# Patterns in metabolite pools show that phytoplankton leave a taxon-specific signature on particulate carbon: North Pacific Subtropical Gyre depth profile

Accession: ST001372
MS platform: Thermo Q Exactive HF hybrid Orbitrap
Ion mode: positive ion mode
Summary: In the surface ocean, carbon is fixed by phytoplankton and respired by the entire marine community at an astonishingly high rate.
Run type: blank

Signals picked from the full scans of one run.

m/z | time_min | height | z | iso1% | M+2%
705.295 | 5.89 | 1.8e5 | 1 | 37 | -
369.120 | 5.89 | 1.7e5 | - | - | -
737.324 | 5.89 | 1.5e5 | - | - | -
195.994 | 5.89 | 1.4e5 | - | - | -
522.292 | 5.89 | 1.3e5 | 1 | 24 | -
573.255 | 5.89 | 1.0e5 | 1 | 35 | -
536.271 | 5.89 | 6.4e4 | - | - | -
479.269 | 5.89 | 4.6e4 | - | - | -
683.313 | 5.89 | 4.3e5 | 1 | 32 | -
361.133 | 5.89 | 3.3e5 | 2 | 36 | -
396.166 | 5.89 | 1.7e5 | 1 | 25 | -
499.216 | 5.89 | 1.1e5 | - | - | -
777.316 | 5.89 | 5.9e4 | - | - | -
459.223 | 5.89 | 5.8e4 | - | - | -
773.364 | 5.89 | 4.7e4 | - | - | -
469.205 | 5.90 | 8.7e4 | - | - | -
405.130 | 5.90 | 5.3e4 | - | - | -
755.334 | 5.91 | 1.6e5 | 1 | 33 | -
554.318 | 5.91 | 1.3e5 | 1 | 26 | -
397.144 | 5.91 | 1.3e5 | 2 | 38 | -
440.192 | 5.91 | 1.3e5 | - | - | -
369.621 | 5.91 | 6.6e4 | - | - | -
738.327 | 5.91 | 5.9e4 | - | - | -
728.371 | 5.91 | 5.6e4 | 1 | 39 | -
526.287 | 5.91 | 5.1e4 | - | - | -
772.361 | 5.92 | 1.3e5 | - | - | -
429.213 | 5.92 | 8.4e4 | - | - | -
157.122 | 5.93 | 1.6e5 | - | - | -
228.933 | 5.93 | 1.4e5 | - | - | -
195.550 | 5.94 | 7.3e4 | - | - | -
663.287 | 5.94 | 5.3e4 | - | - | -
524.271 | 5.94 | 1.3e5 | - | - | -
273.099 | 5.94 | 4.7e4 | - | - | -
552.302 | 5.95 | 3.8e5 | 1 | 25 | -
529.227 | 5.95 | 2.4e5 | 1 | 23 | -
489.234 | 5.95 | 1.7e5 | 1 | 31 | -
362.254 | 5.95 | 1.5e5 | 1 | 23 | -
209.081 | 5.96 | 2.3e5 | 1 | 11 | -
453.344 | 5.96 | 5.7e4 | - | - | -
392.192 | 5.96 | 4.6e4 | - | - | -
